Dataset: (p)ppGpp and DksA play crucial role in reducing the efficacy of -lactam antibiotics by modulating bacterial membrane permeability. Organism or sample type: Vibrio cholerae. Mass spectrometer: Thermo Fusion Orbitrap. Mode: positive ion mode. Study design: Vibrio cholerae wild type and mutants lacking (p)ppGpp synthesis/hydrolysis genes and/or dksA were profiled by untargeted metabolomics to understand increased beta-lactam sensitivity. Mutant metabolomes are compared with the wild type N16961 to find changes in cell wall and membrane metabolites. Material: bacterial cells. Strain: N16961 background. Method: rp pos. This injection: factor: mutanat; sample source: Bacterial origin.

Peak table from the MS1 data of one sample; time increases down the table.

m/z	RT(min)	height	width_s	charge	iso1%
219.0276	12.28	6.6e3	39	-	-
295.2244	12.28	6.0e3	30	-	-
577.9668	12.28	5.8e3	27	-	-
90.9768	12.28	4.6e3	14	-	-
137.0767	12.31	4.7e3	57	-	-
192.9444	12.31	4.4e3	19	-	-
253.1785	12.31	3.8e3	19	-	-
255.1721	12.34	2.1e4	50	-	-
159.9823	12.34	1.2e4	64	-	-
192.0084	12.34	6.9e3	60	-	-
217.8672	12.34	4.8e3	28	-	-
281.2087	12.34	4.3e3	18	-	-
310.3104	12.34	3.9e3	11	-	-
483.0760	12.34	3.9e3	21	-	-
144.9921	12.34	3.2e3	19	-	-
141.0139	12.37	3.0e4	44	-	-
167.1066	12.37	1.0e4	25	-	-
195.1380	12.37	4.8e3	78	-	-
306.2429	12.37	4.8e3	71	-	-
207.1591	12.37	4.1e3	19	-	-
70.0653	12.37	3.1e3	16	-	-
428.3818	12.37	2.9e3	16	-	-
113.0190	12.40	1.2e4	28	-	-
226.1590	12.40	5.5e3	51	-	-
273.2061	12.43	3.9e3	25	-	-
129.0543	12.43	3.1e3	14	-	-
104.0707	12.46	4.2e3	20	-	-
343.2331	12.46	3.3e3	23	-	-
617.1975	12.46	3.1e3	23	-	-
191.1795	12.46	3.0e3	20	-	-
520.1390	12.49	4.8e3	23	-	-
227.1643	12.49	4.1e3	27	-	-
136.9896	12.52	1.6e4	73	-	-
165.0909	12.52	1.2e4	30	-	-
117.1023	12.52	4.9e3	14	-	-
175.9885	12.52	4.0e3	35	-	-
594.1584	12.52	3.4e3	19	-	-
209.1536	12.55	7.5e3	37	-	-
164.9774	12.55	4.5e3	60	-	-
392.2878	12.55	4.4e3	37	-	-
281.2476	12.55	4.2e3	20	-	-
137.0594	12.55	3.5e3	14	-	-
129.0659	12.55	3.3e3	44	-	-
141.1135	12.55	3.2e3	20	-	-
205.0119	12.57	1.6e4	44	-	-
479.1432	12.57	6.7e3	89	-	-
171.1016	12.57	6.3e3	51	-	-
277.2138	12.57	5.7e3	39	-	-
149.0962	12.57	4.9e3	11	-	-
104.0788	12.57	4.3e3	21	-	-
292.2200	12.57	4.2e3	50	-	-
110.1046	12.57	3.7e3	18	-	-
150.0059	12.60	1.1e4	61	-	-
203.1642	12.60	4.3e3	25	-	-
255.2431	12.60	4.1e3	18	-	-
225.1469	12.60	4.1e3	48	-	-
251.2370	12.60	3.2e3	11	-	-
149.9974	12.63	1.4e4	73	-	-
241.2049	12.63	6.9e3	23	-	-
229.1799	12.63	4.7e3	101	-	-
268.9218	12.63	4.2e3	25	-	-
115.0382	12.63	3.2e3	9	-	-
141.0910	12.66	1.2e4	48	-	-
478.1461	12.66	9.5e3	74	-	-
126.0423	12.66	6.8e3	43	-	-
154.9557	12.66	5.0e3	53	-	-
122.0894	12.66	4.8e3	30	-	-
206.0668	12.66	4.7e3	80	-	-
267.2320	12.66	4.6e3	52	-	-
158.0812	12.66	4.4e3	14	-	-
251.2007	12.66	3.1e3	7	-	-
223.0966	12.66	3.0e3	7	-	-
217.0319	12.69	1.2e4	37	-	-
196.0029	12.69	9.1e3	59	-	-
139.0546	12.69	8.6e3	51	-	-
183.1015	12.69	7.8e3	53	-	-
305.1904	12.69	7.3e3	43	-	-
168.0080	12.69	6.9e3	69	-	-
196.9613	12.72	4.7e3	28	-	-
203.1430	12.72	3.5e3	14	-	-
213.0006	12.75	7.2e3	48	-	-
247.1121	12.75	5.6e3	71	-	-
273.2061	12.75	4.4e3	19	-	-
277.0960	12.75	4.1e3	21	-	-
231.1592	12.75	3.7e3	28	-	-
252.1887	12.75	3.5e3	20	-	-
136.0757	12.75	3.2e3	16	-	-
160.0969	12.75	3.1e3	12	-	-
135.0233	12.78	2.2e4	62	-	-
153.0067	12.78	5.3e3	9	-	-
129.0543	12.78	5.2e3	30	-	-
594.1581	12.78	4.2e3	12	-	-
133.9662	12.78	3.7e3	16	-	-
206.9513	12.78	3.3e3	9	-	-
203.1278	12.81	4.6e3	48	-	-
165.1274	12.81	4.5e3	45	-	-
115.0869	12.81	3.7e3	21	-	-
199.0214	12.81	3.4e3	32	-	-
137.0597	12.84	4.6e3	59	-	-
173.0795	12.84	3.8e3	18	-	-
234.9462	12.87	5.2e3	66	-	-
153.0071	12.87	4.8e3	27	-	-
520.1393	12.87	4.6e3	34	-	-
316.1334	12.87	4.1e3	11	-	-
301.1325	12.87	3.9e3	25	-	-
293.2880	12.87	3.6e3	27	-	-
151.0753	12.90	5.5e3	35	-	-
251.2007	12.90	4.0e3	18	-	-
355.1729	12.93	4.3e3	25	-	-
235.1905	12.96	4.8e3	19	-	-
164.9796	12.99	6.1e3	80	-	-
231.0112	12.99	6.0e3	37	-	-
464.1307	12.99	4.2e3	32	-	-
203.1431	12.99	4.1e3	14	-	-
133.9662	12.99	3.9e3	14	-	-
280.0968	13.02	5.7e3	66	-	-
255.1955	13.02	5.4e3	58	-	-
274.9387	13.02	4.6e3	57	-	-
216.9955	13.02	4.5e3	35	-	-
143.0816	13.02	3.8e3	18	-	-
229.1435	13.02	3.5e3	16	-	-
128.1071	13.08	4.9e3	82	-	-
187.0965	13.08	4.7e3	76	-	-
175.0359	13.08	4.0e3	35	-	-
98.0602	13.08	2.7e3	14	-	-
165.0910	13.11	1.8e4	32	-	-
175.1113	13.11	4.8e3	25	-	-
148.9758	13.14	2.1e4	25	-	-
193.1223	13.14	5.0e3	20	-	-
173.0792	13.14	4.9e3	62	-	-
215.2006	13.14	3.8e3	30	-	-
194.1469	13.14	3.2e3	34	-	-
141.0910	13.17	1.2e4	41	-	-
126.0551	13.17	4.6e3	55	-	-
203.1067	13.17	4.5e3	23	-	-
203.1642	13.17	3.6e3	43	-	-
85.0286	13.17	3.4e3	23	-	-
428.3818	13.17	3.4e3	20	-	-
178.9638	13.22	5.0e3	25	-	-
236.2091	13.22	4.9e3	52	-	-
316.1333	13.22	3.9e3	18	-	-
207.2108	13.22	3.6e3	62	-	-
197.1169	13.22	3.5e3	27	-	-
242.2195	13.22	3.3e3	9	-	-
115.0389	13.25	4.4e3	23	-	-
104.0344	13.25	4.3e3	32	-	-
217.1588	13.25	3.0e3	22	-	-
267.1957	13.25	2.6e3	14	-	-
143.0816	13.29	4.5e3	39	-	-
218.2196	13.29	3.9e3	29	-	-
219.2108	13.29	3.6e3	16	-	-
222.1125	13.29	3.3e3	39	-	-
167.0690	13.29	2.3e3	16	-	-
151.0754	13.32	9.0e3	57	-	-
239.0762	13.32	3.6e3	11	-	-
265.2163	13.32	3.5e3	23	-	-
129.0545	13.35	5.1e3	9	-	-
100.0395	13.35	3.6e3	22	-	-
252.1887	13.35	3.6e3	16	-	-
176.9845	13.35	3.5e3	36	-	-
270.2511	13.35	3.2e3	34	-	-
292.2201	13.35	3.0e3	20	-	-
148.9758	13.38	2.3e4	22	-	-
142.9490	13.38	3.3e3	9	-	-
231.0112	13.41	3.9e3	14	-	-
251.2370	13.41	3.7e3	30	-	-
181.0856	13.41	3.4e3	18	-	-
88.0394	13.41	3.1e3	14	-	-
104.0707	13.44	3.8e3	16	-	-
617.1981	13.44	3.2e3	34	-	-
86.9929	13.44	2.9e3	11	-	-
215.2006	13.44	2.6e3	9	-	-
213.9591	13.47	3.8e3	18	-	-
194.1620	13.47	3.8e3	18	-	-
175.1116	13.47	3.5e3	20	-	-
129.0545	13.49	4.4e3	9	-	-
205.1223	13.49	4.0e3	73	-	-
115.0869	13.49	3.9e3	18	-	-
141.0659	13.49	3.7e3	16	-	-
113.0234	13.49	3.1e3	11	-	-
179.1058	13.52	3.6e3	11	-	-
95.0493	13.52	3.0e3	16	-	-
273.2060	13.52	2.9e3	11	-	-
199.9845	13.52	2.5e3	19	-	-
203.1278	13.55	4.1e3	11	-	-
158.0812	13.55	4.1e3	43	-	-
201.1122	13.55	3.6e3	36	-	-
153.0071	13.55	3.1e3	18	-	-
81.0449	13.55	2.7e3	12	-	-
95.0857	13.61	3.2e4	85	-	-
148.9758	13.61	2.4e4	14	-	-
175.1482	13.64	4.3e3	35	-	-
239.0762	13.64	4.2e3	12	-	-
117.1023	13.64	4.1e3	57	-	-
280.0967	13.64	3.7e3	11	-	-
216.9956	13.64	3.2e3	14	-	-
74.0683	13.64	3.0e3	21	-	-
104.0707	13.64	2.6e3	9	-	-
233.1536	13.64	2.4e3	14	-	-
267.2319	13.67	3.9e3	23	-	-
136.0757	13.67	3.5e3	21	-	-
165.0910	13.70	2.7e4	43	-	-
236.2090	13.70	3.9e3	14	-	-
191.1794	13.70	3.6e3	18	-	-
142.1672	13.70	3.2e3	9	-	-
173.0808	13.76	3.8e3	30	-	-
195.1016	13.76	3.1e3	16	-	-
186.1570	13.76	2.7e3	12	-	-
148.9758	13.85	2.3e4	11	-	-
